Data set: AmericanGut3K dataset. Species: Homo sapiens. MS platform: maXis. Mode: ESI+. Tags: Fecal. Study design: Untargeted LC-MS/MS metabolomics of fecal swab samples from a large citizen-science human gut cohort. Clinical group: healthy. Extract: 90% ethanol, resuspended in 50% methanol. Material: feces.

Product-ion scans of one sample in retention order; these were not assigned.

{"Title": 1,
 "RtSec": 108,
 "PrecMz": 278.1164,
 "mz_values": [129.1066,136.0598,137.0449,148.0553,165.0729,181.0268,185.9969,189.0465,208.0719,211.0660,213.8912,214.9210,217.1391,228.0943,231.0937,231.8930,252.9026,255.0700,259.1202,262.1122,272.2031,276.1160],
 "intensity_values": [21,42,23,13,14,11,11,15,12,12,11,17,11,25,12,15,17,11,24,13,17,100]}

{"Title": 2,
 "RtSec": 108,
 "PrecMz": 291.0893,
 "mz_values": [81.0327,148.1134,164.0398,172.1312,177.0433,179.0677,182.9236,195.0549,205.0113,207.1635,215.0266,222.0143,230.1034,236.1274,248.0348,251.0797,253.0493,255.0856,266.9019,276.1071,289.0906,289.1326],
 "intensity_values": [10,9,12,10,27,11,13,10,11,11,12,13,11,13,17,9,11,11,10,10,100,14]}

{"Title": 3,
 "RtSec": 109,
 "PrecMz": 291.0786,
 "mz_values": [134.0260,139.0511,140.1052,145.0130,148.0553,159.0316,177.0408,190.1287,195.0252,195.0519,204.0026,205.0202,221.0759,222.0176,231.0842,244.1439,247.0865,249.0430,257.1058,275.1397,279.1010,289.0899],
 "intensity_values": [4,6,4,4,5,4,10,4,4,5,4,9,9,4,9,4,5,7,5,5,4,100]}

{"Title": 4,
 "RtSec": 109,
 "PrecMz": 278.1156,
 "mz_values": [85.0661,110.0692,113.0592,119.0171,119.0321,129.0163,133.9433,136.0632,139.0364,162.0421,174.0685,194.0768,194.1307,197.0516,217.1279,218.1036,223.0848,226.1566,233.0585,249.1431,265.0749,276.1151],
 "intensity_values": [10,8,19,10,11,8,9,13,10,20,9,9,9,9,9,12,8,8,9,15,10,100]}

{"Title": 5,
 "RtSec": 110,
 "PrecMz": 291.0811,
 "mz_values": [84.0841,116.0737,135.0442,151.0321,152.0690,177.0422,182.0756,186.0897,190.0151,205.0135,207.0520,222.0210,231.0877,236.1255,239.0771,247.0802,248.0349,249.0499,257.0928,285.8091,289.0897,291.0810],
 "intensity_values": [7,5,7,6,5,6,5,5,6,11,8,6,9,5,8,5,7,10,6,6,100,86]}

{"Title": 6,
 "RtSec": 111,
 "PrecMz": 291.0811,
 "mz_values": [109.0760,113.0614,115.0530,120.0424,121.0306,148.0948,151.0787,161.9886,174.0004,175.0020,177.0485,195.0481,197.9771,202.8727,222.0183,231.0819,245.1325,251.0836,274.1320,289.0891,289.1605,291.0840],
 "intensity_values": [3,3,4,3,3,3,3,5,3,3,3,3,3,3,4,7,4,5,3,68,3,100]}

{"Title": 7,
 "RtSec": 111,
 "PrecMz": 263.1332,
 "mz_values": [261.1306,263.1366],
 "intensity_values": [100,38]}

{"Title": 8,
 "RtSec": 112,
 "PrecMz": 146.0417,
 "mz_values": [100.0309,115.0106,117.0706,125.0390,126.0457,130.0940,133.0173,133.0338,134.0413,140.8909,146.0402],
 "intensity_values": [16,14,17,21,61,20,29,27,20,10,100]}

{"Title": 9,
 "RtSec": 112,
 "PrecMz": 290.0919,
 "mz_values": [84.0793,87.0985,116.9683,134.0601,134.9747,137.0456,159.0279,170.0548,176.0721,177.0447,202.9843,213.1200,227.0735,231.0852,232.0439,232.0944,249.0423,257.9084,265.0991,270.0961,288.1208,290.0884],
 "intensity_values": [23,22,20,20,23,29,25,20,35,31,26,25,20,55,26,25,29,23,39,25,33,100]}

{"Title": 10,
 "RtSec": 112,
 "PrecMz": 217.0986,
 "mz_values": [100.0763,134.9848,143.9647,148.0532,153.0900,166.9502,171.1130,172.1307,176.0571,180.1046,188.0577,192.9409,200.9866,201.0642],
 "intensity_values": [85,58,64,94,94,70,61,76,58,82,55,97,97,100]}

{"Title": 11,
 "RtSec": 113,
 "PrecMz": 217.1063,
 "mz_values": [100.9867,129.0992,141.0583,168.0663,169.9469,172.0598,172.1374,173.1127,175.0514,175.0819,176.1010,176.9965,185.0092,193.0611,198.1573,198.1900,199.0318,199.1063,217.1044],
 "intensity_values": [6,7,11,7,9,9,16,6,7,9,6,7,7,6,11,6,7,6,100]}

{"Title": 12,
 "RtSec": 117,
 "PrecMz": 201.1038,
 "mz_values": [82.0673,91.0562,97.0755,114.9717,125.9600,128.0702,128.1062,129.1016,135.9459,136.0479,142.0749,142.1240,147.1144,148.0194,152.0695,158.9617,159.9663,160.0611,172.0768,173.0739,198.0497,201.1012],
 "intensity_values": [7,5,6,14,6,9,7,7,11,6,6,10,7,7,7,10,5,5,7,5,5,100]}

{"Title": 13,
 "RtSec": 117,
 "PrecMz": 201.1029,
 "mz_values": [84.0767,86.0843,86.0972,93.0399,95.0481,114.0909,128.0715,128.1089,145.1356,157.0334,158.9692,159.2091,165.2121,168.0509,176.9690,177.0949,180.0254,181.0728,183.1175,183.1543,189.9931,201.1022],
 "intensity_values": [5,5,4,6,5,5,5,11,17,5,8,5,5,9,10,5,5,5,8,5,5,100]}

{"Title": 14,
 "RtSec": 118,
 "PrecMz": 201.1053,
 "mz_values": [86.0944,110.0714,125.0544,128.9522,134.0614,140.0147,142.1158,144.9885,145.1346,146.1354,156.0542,156.0789,158.9648,159.0632,159.1515,159.9702,173.0682,182.1199,182.1608,187.1096,189.0881,201.1037],
 "intensity_values": [5,6,6,9,7,6,4,6,16,4,6,5,5,5,6,7,5,5,8,6,6,100]}

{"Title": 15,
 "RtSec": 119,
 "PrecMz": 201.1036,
 "mz_values": [90.0576,90.9459,125.0986,128.0716,128.1073,129.0800,141.1093,142.1226,145.1373,146.1395,153.0873,154.9384,158.9568,159.0824,174.0773,176.9690,177.9638,181.9856,182.9644,183.0285,188.0260,201.1035],
 "intensity_values": [4,3,5,6,10,4,4,11,11,7,5,4,10,4,9,4,4,4,5,3,5,100]}

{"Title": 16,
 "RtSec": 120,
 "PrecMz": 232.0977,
 "mz_values": [80.0502,133.9586,135.1201,173.1039,182.0778,185.1658,186.0945,188.0555,188.0746,188.1115,189.0859,189.1190,197.1277,204.0940,214.0900,219.0784,232.0959],
 "intensity_values": [11,8,5,5,10,7,11,6,12,18,10,14,8,9,7,8,100]}

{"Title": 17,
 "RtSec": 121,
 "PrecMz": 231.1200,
 "mz_values": [84.0817,85.0892,86.0976,105.0704,120.0788,129.1036,143.0087,145.0880,146.0929,151.0380,166.9776,169.0760,176.0266,185.9733,186.0888,191.0193,195.0970,204.1320,207.9643,220.9403,228.0556,231.1178],
 "intensity_values": [14,21,20,14,14,24,16,12,13,16,13,12,14,13,15,19,13,13,13,11,16,100]}

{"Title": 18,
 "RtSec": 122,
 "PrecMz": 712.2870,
 "mz_values": [238.0803,244.0913,319.1384,325.1446,335.1341,341.1410,361.0935,369.1147,370.1101,420.1868,425.6536,484.1975,485.2245,512.2086,540.1986,573.7670,587.1884,603.2362,617.7588,693.1215,706.3291,712.2818],
 "intensity_values": [9,10,10,9,9,11,9,23,14,9,9,10,9,28,38,12,12,10,9,10,13,100]}

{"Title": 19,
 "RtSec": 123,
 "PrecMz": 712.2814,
 "mz_values": [254.0663,255.0680,271.1042,300.7193,301.1081,322.1091,340.1190,341.1404,368.1078,370.1371,494.1933,505.1719,512.2004,535.6138,540.0847,540.2058,541.1703,569.1350,652.2584,684.2752,696.7398,712.2864],
 "intensity_values": [10,9,9,9,14,10,12,14,15,12,14,13,18,9,10,30,10,10,11,14,10,100]}

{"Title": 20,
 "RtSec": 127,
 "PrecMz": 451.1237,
 "mz_values": [86.0949,120.0664,123.0767,166.0554,174.1104,220.0414,224.0492,258.0900,260.9737,266.1857,277.1300,299.3449,309.1290,319.1449,331.1792,350.1750,354.0948,374.2811,410.1436,420.7711,449.1899,451.1236],
 "intensity_values": [6,6,7,6,6,9,6,8,7,7,6,6,6,6,11,6,7,7,7,8,6,100]}

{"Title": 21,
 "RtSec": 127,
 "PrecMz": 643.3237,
 "mz_values": [116.0715,117.0527,130.0535,147.1105,183.0236,201.0829,225.0838,303.1514,305.1526,318.1760,354.1031,381.2240,399.2247,426.1683,507.2870,529.1931,543.3027,592.6152,626.3154,639.2718,641.0250,643.3255],
 "intensity_values": [8,8,8,9,10,9,10,9,14,9,8,8,9,10,15,16,12,9,11,8,9,100]}

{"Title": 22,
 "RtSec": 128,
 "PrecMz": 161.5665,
 "mz_values": [89.0581,100.9934,104.0300,111.0691,117.0384,117.0536,119.0037,120.0535,124.9924,126.0443,132.0842,136.9546,138.0407,139.0526,141.0040,145.0163,145.0652,148.0582,150.9006],
 "intensity_values": [6,12,15,4,7,7,4,7,11,17,3,7,5,100,5,20,4,14,6]}

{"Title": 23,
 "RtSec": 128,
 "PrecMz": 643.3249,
 "mz_values": [97.0310,132.9886,163.0385,305.1543,306.1666,310.1875,321.1191,332.1068,358.1975,359.2368,360.2148,406.2064,409.0590,425.2088,444.2245,447.2567,508.2630,523.0939,526.3085,543.3026,626.3352,643.3167],
 "intensity_values": [10,10,11,100,21,15,9,11,19,11,15,12,9,15,10,10,11,10,11,21,11,47]}

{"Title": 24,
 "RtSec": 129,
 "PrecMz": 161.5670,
 "mz_values": [89.0619,95.0235,100.0297,100.9918,106.0658,113.0364,117.0389,119.0028,122.0412,126.0429,132.0809,132.9684,133.0141,136.9981,137.0437,138.9955,139.0523,140.0295,140.0558,145.0193,148.0580,149.0618],
 "intensity_values": [3,5,4,5,2,15,5,9,7,40,3,3,4,3,4,3,100,3,3,4,30,3]}

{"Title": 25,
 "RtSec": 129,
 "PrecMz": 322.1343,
 "mz_values": [189.0432,233.0728,259.0979,262.1334,320.0760,320.1402,320.2133,322.1334],
 "intensity_values": [2,3,2,5,3,100,2,24]}

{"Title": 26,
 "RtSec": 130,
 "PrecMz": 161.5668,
 "mz_values": [113.0373,114.0407,115.0338,117.0359,118.9999,126.0446,139.0516,140.0462,141.0510,143.0036,145.0172,146.0220,148.0342,148.0573,152.0623,158.9971],
 "intensity_values": [12,6,4,4,5,59,100,4,5,4,37,4,8,43,7,4]}

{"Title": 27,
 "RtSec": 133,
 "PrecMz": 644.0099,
 "mz_values": [168.0586,195.0853,204.0686,215.1466,276.0828,276.1190,277.1071,301.0476,302.0439,304.0880,323.0143,357.1218,373.2225,381.1668,406.1959,451.0724,459.0562,498.0797,543.3062,561.1346,572.6655,644.0139],
 "intensity_values": [6,7,6,8,5,9,7,8,6,5,5,6,6,7,6,6,5,6,7,6,6,100]}

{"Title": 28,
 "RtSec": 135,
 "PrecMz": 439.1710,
 "mz_values": [107.0864,175.1090,186.1050,224.0578,227.1975,231.0939,256.0655,268.1134,275.0797,295.0874,318.0723,324.1364,349.1808,350.1148,356.1188,403.0819,414.7784,416.1573,431.7332,437.1615,437.2116,439.1715],
 "intensity_values": [8,9,13,8,9,7,9,7,14,8,9,15,46,8,10,7,8,7,8,11,12,100]}

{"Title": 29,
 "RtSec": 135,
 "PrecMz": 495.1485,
 "mz_values": [142.9376,156.0762,196.1081,199.0442,276.0839,302.1400,329.0725,353.6766,374.0891,375.1688,375.2013,392.6931,393.1928,397.2536,435.1621,478.2491,480.2360,485.6772,492.2099,493.1142,493.1637,495.1494],
 "intensity_values": [5,7,5,5,5,4,5,6,5,5,7,4,5,6,7,5,5,5,5,5,16,100]}

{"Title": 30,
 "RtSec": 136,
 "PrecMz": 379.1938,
 "mz_values": [110.0693,116.0740,120.0836,133.0575,171.1563,177.1028,205.1001,215.0398,217.1007,221.0869,242.1771,309.0651,312.1790,335.1852,347.0842,355.9992,359.1911,361.1463,368.2332,377.1338,377.1803,379.1951],
 "intensity_values": [7,13,8,7,9,9,8,8,8,7,11,8,8,8,9,7,8,11,11,28,9,100]}
